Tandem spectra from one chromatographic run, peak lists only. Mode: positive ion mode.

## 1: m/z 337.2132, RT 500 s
- W, ≤ 10 %: 201.0569,236.1279,254.1493,279.0942
- S, 30–70 %: 337.2154
- VS, > 70 %: 59.0631

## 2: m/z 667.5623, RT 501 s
- W, ≤ 10 %: 271.2408,273.2468,363.2894,630.5494,649.6412
- M, 10–30 %: 272.2450,289.2513,290.2566,291.2598,364.2919,365.2974,366.2988
- S, 30–70 %: 341.3048,344.3138,650.5720
- VS, > 70 %: 342.3085,343.3128,632.5583

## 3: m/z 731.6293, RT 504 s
- W, ≤ 10 %: 59.0633,184.0725,185.0739,380.2891,381.2961,382.3033,590.5140,590.6169,630.6649,646.5807,654.5348,654.5624,671.5410,671.5628,673.5691,714.5938
- M, 10–30 %: 630.6188
- VS, > 70 %: 731.6208

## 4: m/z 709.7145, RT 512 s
- W, ≤ 10 %: 59.0623,236.2329,551.3094,608.3782,608.4014,622.6061,631.5632,632.6306,649.5099,650.6276,664.4500,674.5958,692.4940,692.6210,707.3271
- M, 10–30 %: 88.1125,604.6023
- VS, > 70 %: 709.7096

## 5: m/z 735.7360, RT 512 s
- W, ≤ 10 %: 59.0632,184.0727,185.0754,264.2672,282.2779,321.2080,341.2998,364.2122,612.5965,612.6203,631.5565,648.6295,675.5191,700.6013,733.2193
- M, 10–30 %: 88.1130,630.6135
- VS, > 70 %: 735.7294

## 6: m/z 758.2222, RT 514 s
- W, ≤ 10 %: 147.0647,184.0741,207.0321,221.0839,266.9996,295.1028,326.9670,341.0179,355.0704,369.1223,400.9822,415.0350,475.0023,741.2072
- M, 10–30 %: 281.0510,429.0878,503.1084
- VS, > 70 %: 758.2227

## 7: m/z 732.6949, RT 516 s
- W, ≤ 10 %: 59.0625,432.3682,532.4688,591.5278,630.6357,631.6096,631.6232,633.6531,656.6529,672.5490,672.6138,697.5948,715.5833,715.6124,715.6366,730.2447
- S, 30–70 %: 184.0737
- VS, > 70 %: 732.7001

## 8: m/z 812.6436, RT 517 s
- W, ≤ 10 %: 184.0721,264.2617,339.2891,365.3043,474.3794,495.4292,521.4617,523.4744,576.5003,614.6169,625.5236,632.6263,632.6647,671.6299,752.5570,794.6918
- M, 10–30 %: 627.5333
- VS, > 70 %: 812.6332

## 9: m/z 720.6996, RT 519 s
- W, ≤ 10 %: 59.0618,245.1922,339.2851,340.2939,341.2896,346.3164,419.3449,420.3624,421.3539,423.3582,579.5303,605.5464,605.5651,644.6295,685.6028,703.6115,703.6387
- VS, > 70 %: 720.6925

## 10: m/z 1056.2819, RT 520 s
- W, ≤ 10 %: 223.0655,266.9962,281.0513,297.0844,339.2872,341.0200,429.0913,445.1185,503.1076,519.1266,519.1456,593.1582,1039.8048
- M, 10–30 %: 355.0708,371.1026,603.5348
- VS, > 70 %: 1056.2771

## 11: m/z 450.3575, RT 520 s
- W, ≤ 10 %: 60.0822,88.1093,97.0612,149.0268,283.2549,391.2750,391.2902
- M, 10–30 %: 60.0673
- VS, > 70 %: 59.0625

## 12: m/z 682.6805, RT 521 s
- W, ≤ 10 %: 339.2920,341.2942,369.3283,381.3321,383.3232,383.3434,496.2749,497.2696,552.3322,553.3349
- M, 10–30 %: 59.0624,340.2939,382.3456,609.3990,619.6219
- S, 30–70 %: 665.5898
- VS, > 70 %: 647.5919,665.4582

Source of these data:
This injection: run type: pooled QC; method: positive mode QTOF lipidomics
Project: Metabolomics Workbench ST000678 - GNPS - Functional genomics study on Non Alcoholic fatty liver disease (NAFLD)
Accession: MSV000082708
